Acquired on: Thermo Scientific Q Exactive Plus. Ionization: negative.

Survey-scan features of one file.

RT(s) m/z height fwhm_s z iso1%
648 146.9661 5.9e5 10 - -
648 483.3330 2.4e5 3 1 33
648 567.3180 1.2e5 4 1 35
648 367.1586 1.2e5 4 1 23
648 331.1303 9.2e4 3 1 20
649 223.1012 1.2e5 4 1 12
650 411.1851 2.7e5 3 1 22
650 415.1438 1.1e5 4 1 24
651 187.8612 3.1e5 64 - -
651 214.8802 2.4e5 7 - -
651 449.2550 1.5e5 4 1 35
651 309.1348 9.7e4 3 1 28
651 493.2244 6.3e5 4 1 27
651 556.2199 2.4e5 4 1 34
651 327.2180 2.2e5 4 1 17
651 285.0407 2.0e5 4 1 19
651 353.2337 1.5e5 3 1 25
651 943.5288 1.1e5 3 1 58
651 571.1677 1.1e5 4 1 27
651 241.8992 9.8e4 6 - -
651 556.2573 8.5e4 3 1 29
651 578.2405 8.3e4 3 1 26
652 383.2078 1.1e5 10 1 24
652 216.8770 7.6e4 7 - -
652 572.3259 7.4e4 3 1 39
652 487.2374 2.7e5 3 1 28
652 499.3281 2.6e5 3 1 34
652 519.3446 1.0e5 3 1 33
653 329.0669 9.7e4 4 1 22
653 248.0978 7.9e4 3 - -
654 521.3236 5.3e5 3 1 29
654 293.1398 1.3e5 4 1 17
655 527.2689 2.1e5 3 1 25
655 415.2164 1.0e5 6 1 19
655 495.3330 8.1e4 4 1 30
656 481.3174 2.9e5 3 1 30
656 453.2861 8.7e5 3 1 28
656 300.1221 9.7e4 26 - -
656 276.0703 9.0e4 4 - -
657 423.2756 3.6e5 3 1 27
657 315.1355 1.4e5 3 - -
658 345.2285 7.7e5 3 1 19
658 84.9908 8.3e4 55 - -
658 393.2651 8.3e4 4 1 25
658 587.2878 3.4e5 3 1 38
658 499.3281 1.4e5 3 - -
659 567.2996 1.2e5 4 1 34
659 469.2269 3.0e5 4 1 28
659 511.3281 2.5e5 5 1 33
659 227.1292 1.8e5 6 1 11
659 485.2218 1.4e5 4 1 29
659 451.2705 1.1e5 4 - -
659 401.0881 1.1e5 3 1 18
659 426.2136 7.6e4 3 1 16
660 409.2235 2.0e5 4 1 23
660 513.3440 1.7e5 8 1 32
660 517.2844 1.1e5 3 1 29
660 401.2298 8.2e4 3 1 21
661 146.9661 5.3e5 3 - -
661 391.2494 3.4e5 4 1 25
661 553.3210 1.9e5 5 1 34
662 674.3220 9.2e4 3 1 43
662 515.3049 7.5e4 5 1 32
663 588.2908 2.1e5 9 - -
663 297.1135 3.8e5 4 1 18
663 411.1850 2.7e5 4 1 20
663 382.1300 7.3e4 4 1 25
664 483.3332 3.4e5 3 1 31
664 101.9809 2.1e5 56 - -
664 360.1092 1.3e5 7 - -
664 423.2754 9.7e5 4 1 26
664 403.2703 5.4e5 15 1 26
664 491.2632 1.0e5 2 - -
664 555.3364 8.8e4 3 1 40
665 146.9660 7.3e5 4 - -
665 486.2710 1.3e5 3 1 26
665 315.1353 1.2e5 4 - -
665 464.1824 6.1e5 3 1 24
665 587.2877 6.1e5 6 - -
665 831.5863 3.7e5 3 1 60
666 242.1763 3.9e5 5 1 14
666 513.2891 3.0e5 3 - -
666 869.5338 1.7e5 5 1 43
666 525.2166 1.6e5 5 1 44
666 552.2027 1.6e5 7 - -
666 878.6124 1.5e5 3 - -
666 497.3483 1.3e5 5 - -
666 414.2319 1.0e5 5 - -
666 465.2380 1.0e5 7 1 40
666 191.0349 9.9e4 4 - -
666 427.2339 8.7e4 6 - -
666 548.2085 8.7e4 6 1 57
666 487.2372 8.4e4 4 - -
666 479.3012 7.9e4 6 - -
666 483.2964 7.7e4 5 - -
667 116.9285 7.9e5 8 - -
667 90.6197 5.8e5 5 - -
667 90.8439 5.5e5 3 - -
667 579.3284 4.2e5 3 1 31
667 466.2646 2.9e5 5 1 39
